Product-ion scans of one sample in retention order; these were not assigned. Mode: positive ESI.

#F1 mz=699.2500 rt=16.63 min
(282.0976 9%)
(334.2174 10%)
(355.2506 40%)
(356.1292 39%)
(373.1880 8%)
(373.9833 15%)
(444.3764 7%)
(491.1597 10%)
(520.5502 9%)
(577.4454 7%)
(578.1094 36%)
(596.2156 25%)
(599.5815 23%)
(609.0738 7%)
(613.4117 7%)
(620.1799 19%)
(639.5445 100%)
(640.9401 12%)
(656.3315 8%)
(679.4649 7%)
(681.7728 19%)
(682.5073 14%)

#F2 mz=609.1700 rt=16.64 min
(132.9651 10%)
(148.9643 15%)
(162.9604 100%)
(164.0217 29%)
(165.0076 23%)
(181.1193 10%)
(221.1674 5%)
(237.0412 91%)
(238.0001 44%)
(238.9969 57%)
(241.1134 7%)
(281.1091 7%)
(311.0930 52%)
(312.0419 29%)
(313.1094 55%)
(355.1322 5%)
(385.0289 43%)
(386.1678 32%)
(387.1508 76%)
(431.1797 5%)
(505.1348 6%)
(592.3312 4%)

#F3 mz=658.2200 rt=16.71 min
(163.0599 5%)
(237.0789 100%)
(238.0794 27%)
(239.0752 39%)
(311.0970 6%)
(313.0943 4%)

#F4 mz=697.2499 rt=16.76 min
(129.9826 3%)
(146.9814 16%)
(149.0402 3%)
(223.0626 5%)
(225.0424 16%)
(226.0423 7%)
(236.7803 4%)
(266.9963 5%)
(281.0503 6%)
(282.0499 4%)
(285.0119 4%)
(340.3624 4%)
(355.0693 32%)
(356.0693 37%)
(440.8484 4%)
(502.9686 4%)
(514.4589 100%)
(538.6663 4%)
(570.1805 4%)
(607.6259 4%)
(638.4518 42%)
(672.8726 4%)

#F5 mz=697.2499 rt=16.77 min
(355.0086 18%)
(356.0254 18%)
(370.9934 4%)
(372.1235 3%)
(430.1729 2%)
(446.2055 3%)
(514.4542 5%)
(516.4144 4%)
(517.5818 2%)
(572.5372 4%)
(577.2667 3%)
(578.1344 4%)
(637.5424 7%)
(638.4268 100%)
(639.5017 3%)
(678.5215 3%)
(679.5413 10%)
(680.4876 5%)

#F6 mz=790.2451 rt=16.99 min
(147.0656 5%)
(149.0447 16%)
(163.0605 2%)
(184.0730 25%)
(207.0314 3%)
(221.0840 5%)
(223.0636 15%)
(225.0425 10%)
(237.0791 73%)
(266.9987 15%)
(281.0508 42%)
(285.0093 29%)
(299.0613 26%)
(311.0972 4%)
(326.9652 2%)
(341.0171 45%)
(344.9771 3%)
(355.0694 100%)
(359.0281 31%)
(371.1002 4%)
(415.0366 9%)
(429.0884 11%)

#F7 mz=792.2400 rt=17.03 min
(184.0447 13%)
(281.0496 15%)
(283.1379 8%)
(355.1472 10%)
(356.0273 7%)
(357.0320 11%)
(371.0473 12%)
(372.0477 7%)
(373.0645 10%)
(429.0459 16%)
(430.0762 17%)
(431.0418 23%)
(445.0510 8%)
(446.1172 8%)
(447.0989 13%)
(503.0862 27%)
(504.1559 22%)
(505.0541 59%)
(521.0633 13%)
(726.9543 7%)
(742.9684 100%)
(757.2371 29%)

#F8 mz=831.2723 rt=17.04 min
(184.0254 100%)
(185.0319 16%)
(222.1023 2%)
(298.8476 2%)
(355.1147 3%)
(448.3598 3%)
(451.2269 3%)
(489.0533 12%)
(526.3328 3%)
(527.5018 6%)
(634.6068 3%)
(645.2628 4%)
(691.5613 3%)
(709.2715 2%)
(711.2400 6%)
(727.2261 8%)
(740.4694 3%)
(741.3922 3%)
(789.7060 3%)
(813.5629 5%)
(814.8445 4%)
(815.7709 5%)

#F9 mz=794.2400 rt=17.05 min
(124.9994 4%)
(184.0730 100%)
(185.0765 15%)
(186.0769 2%)
(237.0792 3%)
(355.0671 2%)
(357.0679 5%)

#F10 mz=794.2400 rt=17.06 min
(184.0002 63%)
(185.0848 14%)
(281.1176 8%)
(283.0314 18%)
(357.0854 15%)
(373.0958 12%)
(429.0880 10%)
(430.0245 13%)
(431.0860 37%)
(432.0511 14%)
(433.1064 18%)
(447.0640 16%)
(504.1195 14%)
(505.0703 46%)
(506.0390 21%)
(507.0444 57%)
(522.2074 10%)
(523.1136 10%)
(735.4062 13%)
(744.1882 23%)
(745.0867 100%)
(759.1340 52%)

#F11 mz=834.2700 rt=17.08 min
(184.0658 100%)
(261.9562 35%)
(490.0344 23%)
(490.9867 23%)
(580.5276 29%)
(639.0580 20%)
(647.4444 22%)
(649.5140 30%)
(651.3430 33%)
(660.6327 27%)
(675.5482 32%)
(676.4413 61%)
(712.4092 20%)
(713.2020 25%)
(729.1896 92%)
(743.1629 32%)
(747.3199 35%)
(749.6629 31%)
(784.5923 23%)
(815.8146 24%)
(816.7584 53%)
(817.6625 82%)

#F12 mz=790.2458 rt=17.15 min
(122.0038 2%)
(132.8941 2%)
(147.0656 6%)
(149.0448 19%)
(153.0765 2%)
(184.0728 46%)
(221.0843 5%)
(223.0633 15%)
(225.0420 8%)
(237.0790 75%)
(266.9980 14%)
(281.0505 41%)
(285.0092 29%)
(297.7016 3%)
(299.0613 24%)
(341.0171 54%)
(355.0695 100%)
(359.0283 29%)
(390.9869 2%)
(415.0342 5%)
(429.0864 9%)
(473.2204 2%)

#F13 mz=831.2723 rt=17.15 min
(184.0289 94%)
(185.1020 9%)
(250.2481 48%)
(269.1495 3%)
(385.4554 5%)
(476.4171 7%)
(487.5826 4%)
(488.4918 46%)
(489.5129 26%)
(490.5387 10%)
(491.5189 7%)
(506.5118 55%)
(507.5832 26%)
(586.5742 5%)
(647.5583 16%)
(648.5316 5%)
(668.5222 9%)
(669.5641 3%)
(711.5439 21%)
(770.4422 17%)
(771.5704 100%)
(772.6169 72%)

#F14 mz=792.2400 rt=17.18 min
(184.0268 100%)
(281.0789 8%)
(281.9839 3%)
(283.0759 4%)
(355.1031 6%)
(357.2104 5%)
(371.0672 5%)
(373.1744 5%)
(429.0374 9%)
(430.1132 8%)
(431.0394 15%)
(445.0900 4%)
(446.1884 4%)
(447.1671 4%)
(503.0708 12%)
(504.0799 7%)
(505.0381 24%)
(520.1574 3%)
(521.0323 5%)
(741.7850 4%)
(743.0954 39%)
(757.2447 13%)

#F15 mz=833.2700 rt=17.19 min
(184.1096 47%)
(356.0529 12%)
(371.0444 18%)
(488.4087 27%)
(489.7479 31%)
(506.6673 19%)
(507.5094 21%)
(508.5010 12%)
(549.2063 14%)
(563.1564 15%)
(564.1473 18%)
(579.1637 56%)
(580.0867 91%)
(634.9575 48%)
(636.1818 96%)
(711.4098 28%)
(713.6256 13%)
(728.0079 84%)
(773.4485 100%)
(774.4710 39%)
(790.5223 12%)
(803.6122 16%)

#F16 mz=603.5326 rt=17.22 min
(135.0396 7%)
(137.0029 5%)
(147.1050 6%)
(149.0705 9%)
(161.1172 8%)
(163.0879 13%)
(175.1236 12%)
(177.2209 7%)
(189.0215 6%)
(191.1019 4%)
(245.2209 16%)
(249.1991 14%)
(263.2227 74%)
(265.1959 6%)
(267.2149 30%)
(301.2640 5%)
(319.2722 77%)
(325.3010 4%)
(341.3493 5%)
(529.5126 23%)
(547.4365 8%)
(603.5254 100%)

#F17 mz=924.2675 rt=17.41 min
(146.9812 7%)
(149.0450 12%)
(185.9587 5%)
(221.0841 6%)
(223.0623 18%)
(225.0411 8%)
(266.9996 22%)
(281.0502 30%)
(285.0093 40%)
(299.0614 26%)
(304.8383 6%)
(321.3523 6%)
(329.1261 5%)
(341.0176 46%)
(355.0697 100%)
(359.0288 32%)
(415.0358 10%)
(429.0875 17%)
(611.2451 5%)
(620.4744 14%)
(680.5386 6%)
(822.1188 6%)

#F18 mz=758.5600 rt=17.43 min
(184.0137 100%)
(184.9996 29%)
(186.0022 9%)

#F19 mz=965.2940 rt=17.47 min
(496.1784 6%)
(577.3958 6%)
(615.4316 6%)
(685.3469 11%)
(687.6880 6%)
(737.6470 7%)
(778.4163 8%)
(791.5272 7%)
(802.5231 30%)
(803.5201 20%)
(804.4908 5%)
(828.4135 100%)
(829.5784 74%)
(879.4251 27%)
(904.5745 10%)
(905.5397 7%)
(906.3652 6%)
(907.4859 17%)
(929.6069 12%)
(934.4048 6%)
(946.4891 7%)
(947.6705 27%)

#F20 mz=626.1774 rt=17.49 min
(149.0448 5%)
(163.0604 4%)
(221.0842 16%)
(237.0792 18%)
(239.0947 4%)
(266.9986 5%)
(281.0510 13%)
(285.0095 9%)
(299.0614 9%)
(355.0695 100%)
(371.0647 4%)
(400.9843 8%)
(415.0365 7%)
(418.9950 2%)
(489.0556 3%)

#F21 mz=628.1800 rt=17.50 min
(149.0446 6%)
(163.0603 5%)
(221.0841 17%)
(223.0800 7%)
(237.0793 16%)
(238.0796 5%)
(239.0773 7%)
(266.9985 4%)
(281.0506 10%)
(282.0516 5%)
(283.0478 9%)
(285.0094 6%)
(287.0066 4%)
(299.0614 6%)
(301.0589 5%)
(341.3039 4%)
(355.0695 66%)
(356.0700 45%)
(357.0671 100%)
(402.9822 9%)
(417.0345 8%)
(491.0534 5%)

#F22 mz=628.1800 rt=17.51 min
(237.0387 67%)
(238.0739 26%)
(239.0532 35%)
(269.2951 3%)
(281.0615 2%)
(311.0788 2%)
(341.2753 43%)
(342.3345 7%)
(355.0199 46%)
(356.0408 38%)
(357.0378 85%)
(372.8796 5%)
(577.4052 7%)
(578.9233 100%)
(595.0611 27%)
(596.1741 2%)
(609.8869 3%)
(611.0236 55%)

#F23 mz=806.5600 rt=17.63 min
(124.9997 3%)
(146.9817 13%)
(184.0731 100%)
(600.5066 4%)
(601.5104 3%)
(622.4885 10%)
(623.4914 7%)
(746.4812 2%)

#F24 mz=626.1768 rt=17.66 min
(149.0447 5%)
(163.0604 5%)
(221.0842 15%)
(237.0792 16%)
(239.0950 5%)
(266.9989 4%)
(281.0510 12%)
(285.0095 7%)
(299.0614 9%)
(355.0696 100%)
(371.0647 4%)
(400.9841 8%)
(415.0365 7%)
(418.9948 2%)
(489.0555 4%)

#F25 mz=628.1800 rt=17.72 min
(149.0445 5%)
(163.0603 8%)
(221.0842 15%)
(222.0850 5%)
(223.0806 5%)
(237.0792 23%)
(238.0796 7%)
(239.0771 8%)
(281.0511 10%)
(282.0527 3%)
(283.0478 8%)
(299.0625 7%)
(301.0591 4%)
(355.0697 63%)
(356.0704 39%)
(357.0674 100%)
(371.0650 3%)
(373.0618 4%)
(402.9821 7%)
(417.0348 10%)
(431.0874 4%)
(491.0535 8%)

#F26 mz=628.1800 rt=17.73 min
(237.0198 58%)
(238.0202 28%)
(239.0953 38%)
(313.0752 2%)
(341.2552 12%)
(355.0037 60%)
(355.9967 38%)
(356.9986 100%)
(373.0273 5%)
(576.9825 4%)
(578.2250 20%)
(579.0436 87%)
(595.0021 34%)
(609.6720 2%)
(610.9863 45%)

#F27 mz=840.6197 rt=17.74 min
(100.8824 5%)
(120.1190 5%)
(136.8173 5%)
(138.0014 6%)
(146.9817 10%)
(150.1458 6%)
(165.8241 6%)
(184.0729 100%)
(300.2317 5%)
(328.9901 5%)
(358.4037 6%)
(435.1118 5%)
(481.1819 6%)
(510.7485 6%)
(617.5536 5%)
(657.4837 25%)
(657.5972 6%)

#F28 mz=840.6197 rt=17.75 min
(184.0865 12%)
(254.0890 4%)
(502.2226 8%)
(504.4916 5%)
(560.1610 15%)
(620.6429 4%)
(655.4610 16%)
(657.4903 14%)
(699.5139 5%)
(739.4546 4%)
(763.3879 6%)
(781.3184 100%)
(782.4465 50%)
(793.7826 8%)
(796.5767 4%)
(804.5291 13%)
(805.5543 5%)
(808.5690 5%)
(820.5523 3%)
(822.6255 17%)
(823.5799 5%)
(840.6215 39%)

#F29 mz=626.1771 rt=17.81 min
(149.0448 6%)
(163.0604 6%)
(221.0843 17%)
(237.0793 24%)
(239.0950 5%)
(266.9988 4%)
(281.0511 15%)
(285.0097 7%)
(299.0615 10%)
(341.0181 2%)
(355.0697 100%)
(371.0648 6%)
(400.9843 9%)
(415.0366 10%)
(418.9953 3%)
(429.0876 2%)
(489.0554 5%)

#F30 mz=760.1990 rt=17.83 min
(149.0444 4%)
(164.0078 3%)
(184.0730 59%)
(185.0767 19%)
(186.0775 16%)
(207.0319 9%)
(223.0635 46%)
(225.0426 18%)
(266.9987 17%)
(281.0508 55%)
(285.0094 28%)
(297.0819 4%)
(299.0612 36%)
(341.0173 18%)
(355.0695 100%)
(359.0287 12%)
(371.1004 5%)
(429.0884 10%)
(597.4854 2%)
(619.4680 8%)

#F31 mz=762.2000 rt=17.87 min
(184.0730 36%)
(223.0633 72%)
(224.0628 16%)
(225.0539 28%)
(266.9984 17%)
(281.0507 60%)
(282.0510 25%)
(283.0480 29%)
(285.0094 30%)
(287.0070 15%)
(299.0603 48%)
(300.0620 14%)
(301.0585 22%)
(341.0174 16%)
(343.0149 15%)
(355.0690 100%)
(356.0699 55%)
(357.0667 81%)
(359.0278 11%)
(431.0862 13%)
(579.4747 12%)
(703.4625 21%)

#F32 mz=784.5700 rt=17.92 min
(183.9588 100%)
(184.9483 21%)
(185.9552 5%)
(724.3036 7%)
(725.3544 11%)
(726.4246 3%)

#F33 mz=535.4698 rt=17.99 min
(109.1470 2%)
(121.0292 19%)
(123.0403 12%)
(124.9855 5%)
(134.9651 21%)
(137.1301 10%)
(139.0588 4%)
(149.1070 10%)
(151.0536 5%)
(152.9563 6%)
(173.1116 2%)
(179.2021 4%)
(191.1051 27%)
(209.1187 100%)
(235.2185 12%)
(253.2032 73%)
(265.1414 14%)
(271.2227 2%)
(461.4397 18%)
(479.3905 3%)
(517.4268 8%)
(527.0720 2%)

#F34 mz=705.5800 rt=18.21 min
(184.0065 100%)
(185.0029 33%)
(186.0031 11%)
(686.4777 5%)
(687.5519 14%)

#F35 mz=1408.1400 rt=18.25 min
(685.5458 3%)
(686.5481 3%)
(703.5622 92%)
(704.4915 100%)
(705.4495 22%)
(717.4957 4%)
(718.5148 4%)
(886.5869 53%)
(887.5651 75%)
(888.5073 20%)

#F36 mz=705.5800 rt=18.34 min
(124.9996 3%)
(184.0730 100%)
(185.0766 27%)
(186.0773 10%)

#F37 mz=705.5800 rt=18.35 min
(184.0226 100%)
(185.0183 28%)
(185.9967 11%)
(686.5145 6%)
(687.5322 11%)

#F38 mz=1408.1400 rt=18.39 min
(685.6193 2%)
(686.5031 3%)
(703.5367 86%)
(704.5214 100%)
(705.5165 18%)
(717.5189 3%)
(718.5482 4%)
(886.5229 52%)
(887.5470 76%)
(888.5508 16%)

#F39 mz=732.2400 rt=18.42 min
(184.0428 31%)
(237.0886 9%)
(238.0809 4%)
(239.1286 5%)
(682.4401 14%)
(683.1824 100%)

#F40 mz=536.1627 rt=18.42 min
(147.0655 16%)
(149.0447 51%)
(167.0553 6%)
(221.0841 15%)
(223.0636 10%)
(225.0426 4%)
(239.0948 4%)
(281.0508 100%)
(299.0612 65%)
(326.9655 15%)
(341.0173 16%)
(344.9761 19%)
(355.0696 3%)
(359.0283 10%)
(415.0364 45%)

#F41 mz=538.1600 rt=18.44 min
(147.0653 26%)
(149.0446 81%)
(150.0436 11%)
(151.0413 19%)
(167.0550 10%)
(221.0839 15%)
(223.0659 15%)
(281.0506 90%)
(282.0513 43%)
(283.0478 100%)
(299.0611 60%)
(300.0615 31%)
(301.0585 72%)
(328.9623 16%)
(341.0167 8%)
(343.0149 21%)
(344.9762 9%)
(346.9737 20%)
(361.0254 16%)
(415.0360 16%)
(416.0364 15%)
(417.0338 94%)

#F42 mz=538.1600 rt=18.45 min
(281.0139 10%)
(282.0330 4%)
(283.1298 12%)
(299.0052 3%)
(301.0291 2%)
(504.0544 3%)
(505.0839 47%)
(521.0687 100%)

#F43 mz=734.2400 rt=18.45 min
(184.0503 58%)
(184.9980 10%)
(237.1140 5%)
(238.1397 4%)
(239.0777 5%)
(684.2684 12%)
(685.1653 100%)

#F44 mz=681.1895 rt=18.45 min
(163.0186 12%)
(207.0055 5%)
(223.1080 3%)
(237.0767 100%)
(311.0840 12%)
(355.1230 3%)
(385.1071 11%)
(429.0125 2%)
(459.1124 12%)

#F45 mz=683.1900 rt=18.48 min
(147.0653 2%)
(149.0446 12%)
(163.0603 30%)
(164.0600 4%)
(165.0566 5%)
(181.0707 6%)
(221.0844 10%)
(223.0787 4%)
(225.0426 6%)
(227.0388 2%)
(237.0791 100%)
(238.0795 30%)
(239.0756 36%)
(281.0507 11%)
(282.0505 5%)
(283.0464 7%)
(299.0632 6%)
(301.0582 3%)
(311.0976 5%)
(313.0966 3%)
(355.0695 4%)
(357.0670 5%)

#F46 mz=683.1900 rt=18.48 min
(163.0309 13%)
(164.1087 4%)
(207.0997 4%)
(209.0391 4%)
(223.1627 3%)
(225.1173 2%)
(237.0571 100%)
(238.0889 45%)
(239.0696 40%)
(283.1622 2%)
(311.1335 10%)
(312.1594 4%)
(313.1677 6%)
(385.4208 7%)
(386.1895 4%)
(387.1903 7%)
(459.2057 5%)
(460.2765 4%)
(461.1066 9%)

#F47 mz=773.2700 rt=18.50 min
(184.0732 100%)
(185.0765 24%)
(186.0772 12%)
(248.9713 4%)
(383.7754 3%)
(398.8376 4%)
(415.0063 5%)
(429.9969 4%)
(604.6266 4%)
(644.3004 4%)
(705.8239 4%)
(743.9545 5%)

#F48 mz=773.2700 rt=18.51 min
(183.1904 4%)
(184.1347 100%)
(185.1502 57%)
(186.1339 15%)
(340.2788 4%)
(343.4258 3%)
(388.2331 6%)
(389.4362 14%)
(458.4920 5%)
(479.4416 3%)
(504.5187 3%)
(530.5016 5%)
(555.7823 6%)
(618.6105 6%)
(631.5028 4%)
(646.2822 3%)
(648.5786 7%)
(652.2193 12%)
(713.4921 62%)
(714.5280 4%)
(717.3779 4%)
(755.7379 9%)

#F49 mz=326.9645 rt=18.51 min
(311.9394 1%)
(326.9647 100%)

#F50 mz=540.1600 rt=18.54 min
(147.0653 19%)
(149.0446 57%)
(149.0620 13%)
(150.0435 12%)
(151.0413 46%)
(281.0508 33%)
(282.0522 25%)
(283.0479 100%)
(284.0482 38%)
(285.0446 40%)
(299.0614 19%)
(300.0611 15%)
(301.0587 66%)
(302.0596 27%)
(303.0555 28%)
(328.9628 13%)
(343.0148 12%)
(346.9733 17%)
(348.9696 12%)
(417.0330 24%)
(418.0332 21%)
(419.0317 65%)

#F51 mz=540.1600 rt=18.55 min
(280.9787 3%)
(282.9696 10%)
(284.1142 3%)
(285.0042 4%)
(506.1492 4%)
(507.0381 37%)
(522.9764 100%)

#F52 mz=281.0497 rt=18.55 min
(123.0135 37%)
(141.0931 23%)
(151.1398 18%)
(163.1405 19%)
(167.0422 5%)
(205.1240 17%)
(205.9996 100%)
(207.0494 21%)
(221.0242 9%)
(245.2523 20%)
(253.1174 14%)
(263.1916 47%)
(265.0537 22%)
(267.2527 19%)
(268.1074 5%)

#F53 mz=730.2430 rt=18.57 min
(163.0605 4%)
(184.0730 46%)
(185.0769 5%)
(237.0791 100%)
(238.0795 40%)
(311.0971 4%)
(312.0983 4%)

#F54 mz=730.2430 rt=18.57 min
(184.0721 11%)
(185.0851 2%)
(237.0773 11%)
(238.1092 5%)
(682.0640 100%)

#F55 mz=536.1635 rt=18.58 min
(147.0655 14%)
(149.0447 46%)
(167.0552 6%)
(221.0842 14%)
(223.0635 11%)
(225.0426 3%)
(239.0950 4%)
(281.0508 100%)
(299.0612 63%)
(326.9656 12%)
(341.0173 16%)
(344.9760 14%)
(355.0692 3%)
(359.0283 10%)
(415.0365 50%)
(503.1076 3%)

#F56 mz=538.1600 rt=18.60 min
(147.0654 25%)
(149.0447 77%)
(150.0432 10%)
(151.0411 19%)
(167.0555 9%)
(221.0839 15%)
(223.0652 15%)
(281.0508 81%)
(282.0514 46%)
(283.0480 100%)
(299.0614 52%)
(300.0620 26%)
(301.0587 63%)
(328.9627 17%)
(341.0166 9%)
(343.0145 19%)
(346.9744 20%)
(361.0250 14%)
(415.0370 13%)
(416.0357 17%)
(417.0342 99%)
(505.1051 7%)

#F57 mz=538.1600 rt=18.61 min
(281.0607 7%)
(282.0826 4%)
(283.0549 11%)
(301.0238 2%)
(504.2677 2%)
(505.0926 37%)
(521.0241 100%)

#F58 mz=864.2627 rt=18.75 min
(99.0062 5%)
(137.1538 6%)
(149.0445 16%)
(184.0727 11%)
(221.0830 5%)
(223.0645 16%)
(225.0422 11%)
(237.0790 61%)
(266.9980 19%)
(281.0508 32%)
(284.9161 5%)
(285.0092 34%)
(299.0619 25%)
(325.7764 5%)
(341.0183 38%)
(355.0696 100%)
(359.0288 28%)
(404.0208 5%)
(429.0943 7%)
(442.0868 5%)
(526.3312 8%)
(797.6710 5%)

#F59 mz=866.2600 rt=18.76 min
(281.0147 8%)
(355.0378 72%)
(356.0654 41%)
(357.0434 58%)
(371.0786 15%)
(373.1074 12%)
(429.0568 16%)
(430.0826 12%)
(431.0694 17%)
(445.0892 11%)
(446.1378 8%)
(447.1238 13%)
(503.0369 16%)
(505.0609 22%)
(521.1050 6%)
(577.0161 12%)
(578.1152 8%)
(579.0325 20%)
(815.3080 8%)
(816.5329 48%)
(817.1760 100%)
(831.2640 40%)

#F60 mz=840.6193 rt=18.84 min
(502.3191 3%)
(655.5996 31%)
(699.5124 4%)
(749.8069 3%)
(780.6236 2%)
(781.6846 8%)
(782.5963 100%)

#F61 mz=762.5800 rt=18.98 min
(124.9997 4%)
(184.0730 100%)
(185.0766 45%)
(186.0774 44%)
(187.0810 11%)

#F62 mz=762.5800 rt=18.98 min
(183.9588 100%)
(184.9515 59%)
(185.9731 54%)
(187.0003 13%)
(188.0048 2%)

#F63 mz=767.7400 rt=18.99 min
(184.1066 100%)
(447.3467 15%)
(707.4134 15%)
(708.6671 30%)
(750.3573 13%)
(751.1763 24%)

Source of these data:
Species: Homo sapiens
MS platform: LTQ Velos ETD
Study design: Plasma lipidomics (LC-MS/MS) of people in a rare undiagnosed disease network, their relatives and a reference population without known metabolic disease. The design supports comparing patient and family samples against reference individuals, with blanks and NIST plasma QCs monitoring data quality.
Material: blood plasma
Clinical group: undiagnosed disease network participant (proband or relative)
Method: LC-MS/MS lipidomics positive mode
Study: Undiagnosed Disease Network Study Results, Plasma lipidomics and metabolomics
